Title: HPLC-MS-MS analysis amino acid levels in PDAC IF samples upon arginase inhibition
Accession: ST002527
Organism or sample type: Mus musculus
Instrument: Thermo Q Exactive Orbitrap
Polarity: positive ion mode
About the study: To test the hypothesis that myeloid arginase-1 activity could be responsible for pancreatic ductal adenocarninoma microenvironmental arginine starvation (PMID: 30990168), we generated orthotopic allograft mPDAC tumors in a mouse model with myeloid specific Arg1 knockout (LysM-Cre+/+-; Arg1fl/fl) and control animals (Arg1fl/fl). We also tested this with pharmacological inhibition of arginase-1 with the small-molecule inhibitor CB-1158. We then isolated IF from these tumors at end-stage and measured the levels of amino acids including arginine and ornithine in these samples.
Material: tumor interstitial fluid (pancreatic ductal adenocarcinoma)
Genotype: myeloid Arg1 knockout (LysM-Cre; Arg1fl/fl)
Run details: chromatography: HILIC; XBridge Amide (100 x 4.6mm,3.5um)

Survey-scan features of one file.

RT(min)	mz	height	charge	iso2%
6.92	148.1329	3.1e4	-	-
6.92	230.1748	3.1e4	-	-
6.94	166.0722	4.5e5	-	-
6.94	210.1333	4.2e5	-	-
6.94	198.0103	3.4e5	-	-
6.94	402.2326	2.1e5	-	-
6.94	156.9838	1.8e5	-	-
6.94	211.9840	1.1e5	-	-
6.94	182.0479	9.8e4	-	-
6.94	263.1388	9.7e4	-	-
6.94	236.1500	9.6e4	-	-
6.94	298.1140	7.8e4	-	-
6.94	214.9426	7.5e4	-	-
6.94	191.1323	4.4e4	-	-
6.94	216.0210	4.2e4	-	-
6.94	363.1618	3.7e4	-	-
6.94	123.0915	3.6e4	-	-
6.96	136.1121	8.5e5	1	-
6.96	100.1120	6.6e5	1	-
6.96	240.1016	3.6e5	1	-
6.96	209.9869	1.6e5	-	-
6.96	200.0075	1.1e5	-	-
6.96	168.9605	8.0e4	-	-
6.96	218.0820	5.8e4	-	-
6.96	170.9576	5.1e4	-	-
6.96	181.0524	4.8e4	-	-
6.96	194.0095	3.4e4	-	-
6.96	118.1226	2.9e4	-	-
6.99	358.2064	9.8e4	-	-
7.01	244.1540	1.9e5	1	-
7.04	116.1069	2.8e5	-	-
7.04	411.1170	8.4e4	-	-
7.06	228.0977	4.1e5	1	-
7.06	259.1035	3.1e4	-	-
7.09	314.1804	7.1e4	-	-
7.12	232.1418	9.0e4	-	-
7.12	232.1649	8.7e4	-	-
7.12	232.1444	7.7e4	-	-
7.12	264.1262	3.1e4	-	-
7.14	338.0495	2.7e5	-	-
7.14	177.0433	2.3e5	-	-
7.14	179.0403	2.1e5	-	-
7.14	158.0810	2.1e5	-	-
7.14	340.0465	1.7e5	-	-
7.14	336.0525	1.4e5	-	-
7.14	173.0807	1.1e5	-	-
7.14	171.0763	9.0e4	-	-
7.14	285.0465	8.6e4	-	-
7.14	283.0495	7.0e4	-	-
7.14	181.0367	6.4e4	-	-
7.14	233.1523	6.4e4	-	-
7.14	342.0435	6.0e4	-	-
7.14	287.0437	5.5e4	-	-
7.14	102.1276	4.1e4	-	-
7.14	88.0636	3.4e4	-	-
7.14	124.0393	3.1e4	-	-
7.14	167.0814	3.0e4	-	-
7.17	130.0498	5.8e5	-	-
7.17	159.0763	1.9e5	-	-
7.17	173.0918	1.7e5	-	-
7.17	120.0686	1.1e5	-	-
7.17	222.0968	9.8e4	-	-
7.17	204.0865	8.5e4	-	-
7.17	135.0665	7.2e4	-	-
7.17	127.0500	6.6e4	-	-
7.17	185.0376	2.9e4	-	-
7.19	191.0481	2.0e5	-	-
7.19	159.0510	6.5e4	-	-
7.19	146.0269	3.0e4	-	-
7.22	134.0270	4.8e5	-	-
7.22	144.0654	3.5e5	-	-
7.22	113.1073	2.9e5	-	-
7.22	106.0862	1.8e5	-	-
7.22	270.1544	1.7e5	-	-
7.22	169.0607	1.2e5	-	-
7.22	147.0762	1.2e5	-	-
7.22	127.0726	9.9e4	-	-
7.22	148.0602	9.5e4	-	-
7.22	253.1280	6.8e4	-	-
7.22	152.0705	6.1e4	-	-
7.22	186.1122	5.1e4	-	-
7.22	156.1016	5.1e4	-	-
7.22	162.0759	3.5e4	-	-
7.22	133.0718	3.1e4	-	-
7.24	473.1769	7.7e5	1	-
7.24	276.1801	5.4e5	1	-
7.24	138.0428	3.6e5	-	-
7.24	444.1933	3.2e5	-	-
7.24	434.1663	2.9e5	-	-
7.24	90.0913	2.5e5	-	-
7.24	219.0794	2.5e5	-	-
7.24	132.0810	1.7e5	-	-
7.24	275.1099	1.3e5	-	-
7.24	270.0847	1.1e5	-	-
7.24	190.1070	1.0e5	-	-
7.24	390.1615	1.0e5	-	-
7.24	123.1167	9.7e4	-	-
7.24	130.0612	9.2e4	-	-
7.24	200.0848	8.4e4	-	-
7.24	60.0576	6.9e4	-	-
7.24	204.1228	6.6e4	-	-
7.24	125.0760	6.3e4	-	-
7.24	337.1424	5.7e4	-	-
7.24	153.0657	5.1e4	-	-
7.24	174.1486	5.1e4	-	-
7.24	143.0726	4.5e4	-	-
7.24	100.0505	3.9e4	-	-
7.24	206.1174	3.7e4	-	-
7.24	127.0323	3.5e4	-	-
7.27	159.0915	3.5e5	-	-
7.27	190.1436	3.3e5	-	-
7.27	289.1866	2.3e5	-	-
7.27	218.1862	1.8e5	-	-
7.27	246.2060	1.8e5	-	-
7.27	262.2009	1.8e5	-	-
7.27	177.1016	1.6e5	-	-
7.27	385.3164	1.4e5	-	-
7.27	146.9803	1.4e5	-	-
7.27	218.0334	1.2e5	-	-
7.27	454.7442	1.2e5	-	-
7.27	303.0648	9.9e4	-	-
7.27	332.0957	9.8e4	-	-
7.27	371.3008	9.0e4	-	-
7.27	170.0600	8.9e4	-	-
7.27	107.0489	8.2e4	-	-
7.27	75.0570	7.5e4	-	-
7.27	274.1643	7.5e4	-	-
7.27	326.1448	6.4e4	-	-
7.27	364.1959	3.7e4	-	-
7.29	192.1593	6.5e5	-	-
7.29	217.1397	6.0e5	-	-
7.29	130.0650	5.1e5	-	-
7.29	207.1124	4.2e5	-	-
7.29	118.0650	4.1e5	-	-
7.29	268.1037	3.5e5	-	-
7.29	146.0599	3.4e5	-	-
7.29	144.0806	2.7e5	-	-
7.29	152.1074	2.6e5	-	-
7.29	140.0792	2.6e5	-	-
7.29	60.0639	2.3e5	-	-
7.29	190.0860	2.2e5	-	-
7.29	199.1162	2.0e5	-	-
7.29	265.0346	1.9e5	-	-
7.29	206.0945	1.8e5	-	-
7.29	103.0542	1.8e5	-	-
7.29	274.0811	1.7e5	-	-
7.29	264.0540	1.4e5	-	-
7.29	231.0837	1.4e5	-	-
7.29	186.1617	1.2e5	-	-
7.29	227.1753	9.3e4	-	-
7.29	432.7307	7.5e4	-	-
7.29	338.9669	7.0e4	-	-
7.29	174.1126	7.0e4	-	-
7.29	161.0919	6.1e4	-	-
7.29	91.0519	5.8e4	-	-
7.29	404.2059	5.5e4	-	-
7.29	106.0498	4.1e4	-	-
7.29	98.9748	4.0e4	-	-
7.29	299.2576	3.8e4	-	-
7.29	255.1337	3.2e4	-	-
7.31	242.0995	8.5e5	-	-
7.31	258.0735	6.5e5	-	-
7.31	169.0842	5.9e5	-	-
7.31	111.0810	5.1e5	-	-
7.31	243.0528	4.5e5	-	-
7.31	178.1175	4.4e5	-	-
7.31	167.0834	3.6e5	-	-
7.31	174.1066	3.1e5	-	-
7.31	278.1708	3.1e5	-	-
7.31	149.0595	3.1e5	-	-
7.31	158.0898	3.0e5	-	-
7.31	131.0493	2.5e5	-	-
7.31	100.0756	2.3e5	-	-
7.31	128.1074	1.8e5	-	-
7.31	249.0607	1.7e5	-	-
7.31	114.0724	1.6e5	-	-
7.31	226.0236	1.6e5	-	-
7.31	177.1196	1.4e5	-	-
7.31	231.1335	1.3e5	-	-
7.31	226.1279	1.3e5	-	-
7.31	153.0406	9.4e4	-	-
7.31	202.1075	8.8e4	-	-
7.31	244.1904	7.9e4	-	-
7.31	247.0576	7.5e4	-	-
7.31	478.1964	6.6e4	-	-
7.31	121.0779	6.5e4	-	-
7.31	252.0250	6.3e4	-	-
7.31	77.0378	4.9e4	-	-
7.31	257.2223	4.0e4	-	-
7.31	300.2007	3.7e4	-	-
7.34	418.2045	3.4e5	-	-
7.34	408.1774	2.7e5	1	-
7.34	170.0810	2.6e5	-	-
7.34	236.0508	2.0e5	-	-
7.34	209.1019	1.7e5	-	-
7.34	259.1650	1.5e5	-	-
7.34	287.1249	9.5e4	-	-
7.34	102.0912	9.3e4	-	-
7.34	248.9551	7.6e4	-	-
7.34	252.0153	6.2e4	-	-
